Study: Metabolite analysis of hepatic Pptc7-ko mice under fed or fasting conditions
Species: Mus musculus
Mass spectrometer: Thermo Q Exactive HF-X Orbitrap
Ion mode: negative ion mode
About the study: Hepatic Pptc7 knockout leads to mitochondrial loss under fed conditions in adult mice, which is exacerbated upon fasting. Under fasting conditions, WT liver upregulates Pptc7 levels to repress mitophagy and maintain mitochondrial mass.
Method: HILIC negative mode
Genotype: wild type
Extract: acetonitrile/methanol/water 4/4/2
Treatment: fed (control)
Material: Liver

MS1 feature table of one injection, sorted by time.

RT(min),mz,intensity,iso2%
11.19,248.9290,1.3e6,-
11.19,370.9133,1.2e6,-
11.19,366.8649,1.1e6,-
11.19,436.8933,8.7e5,-
11.19,346.9129,8.5e5,-
11.19,378.9326,8.0e5,-
11.19,173.9801,7.8e5,-
11.19,268.9524,7.4e5,-
11.19,178.8835,7.2e5,-
11.19,244.9596,5.7e5,-
11.19,438.8993,5.3e5,-
11.20,313.0598,2.9e6,-
11.20,360.9218,2.5e6,-
11.20,174.9367,2.2e6,-
11.20,284.9412,1.7e6,-
11.20,211.9099,1.6e6,-
11.20,289.8875,1.5e6,-
11.20,192.9875,1.3e6,-
11.20,242.9364,1.0e6,-
11.20,133.0402,9.0e5,-
11.20,292.9363,7.9e5,-
11.20,208.9156,7.8e5,-
11.20,330.9701,7.7e5,-
11.20,260.0775,6.3e5,-
11.20,290.8852,5.3e5,-
11.20,206.9725,5.1e5,-
11.21,601.0093,4.0e6,-
11.21,290.0881,3.5e6,-
11.21,113.0234,2.5e6,-
11.21,135.0289,2.4e6,-
11.21,213.0165,1.0e6,-
11.21,657.0043,9.5e5,-
11.21,188.0557,9.1e5,-
11.21,541.0942,6.1e5,-
11.21,142.9977,5.7e5,-
11.21,252.9145,5.6e5,-
11.21,290.9940,5.0e5,-
11.21,207.0140,4.9e5,-
11.22,375.9923,4.1e6,-
11.22,209.0298,2.5e6,-
11.22,386.9833,1.1e6,-
11.22,376.4935,8.8e5,-
11.22,355.0881,8.0e5,-
11.22,312.8557,6.0e5,-
11.22,99.0076,5.2e5,-
11.23,236.9876,3.4e6,-
11.23,246.0616,3.3e6,-
11.23,165.0397,3.1e6,-
11.23,581.9770,1.8e6,-
11.23,192.9108,1.6e6,-
11.23,311.9015,1.3e6,-
11.23,337.0577,1.3e6,-
11.23,235.9912,1.1e6,-
11.23,228.0510,1.0e6,-
11.23,485.9886,9.4e5,-
11.23,273.8829,8.2e5,-
11.23,335.9020,7.9e5,-
11.23,203.0555,7.6e5,-
11.23,356.8815,6.9e5,-
11.23,376.1011,6.1e5,-
11.23,132.9864,6.1e5,-
11.23,137.9856,5.7e5,-
11.23,274.8801,5.0e5,-
11.24,116.9275,4.1e6,-
11.24,370.8685,2.7e6,17
11.24,235.9533,2.5e6,-
11.24,217.0712,1.7e6,-
11.24,314.9652,9.6e5,-
11.24,235.0457,8.0e5,-
11.24,145.0973,6.2e5,-
11.24,276.9313,5.8e5,-
11.25,205.0348,1.6e6,-
11.25,71.0127,1.4e6,-
11.25,236.0231,1.1e6,-
11.26,146.0813,2.9e6,-
11.26,241.0021,1.5e6,-
11.26,356.0988,1.4e6,-
11.26,219.0506,1.1e6,-
11.26,91.0291,1.1e6,-
11.26,369.0215,9.6e5,-
11.26,502.9945,9.6e5,-
11.26,154.8759,9.0e5,-
11.26,155.1242,6.7e5,-
11.26,173.0922,5.9e5,-
11.26,260.0883,5.5e5,-
11.27,170.8609,4.3e6,-
11.27,171.1484,2.5e6,-
11.27,342.9658,2.4e6,-
11.27,325.5192,1.6e6,-
11.27,171.1532,1.4e6,-
11.27,282.9987,1.4e6,-
11.27,248.7292,1.3e6,-
11.27,384.9218,1.0e6,-
11.27,610.1131,8.7e5,-
11.27,249.2344,7.5e5,-
11.27,324.9549,7.4e5,-
11.27,342.6086,4.8e5,-
11.28,170.9638,2.2e6,-
11.28,248.9124,6.3e5,-
11.28,620.9760,4.8e5,-
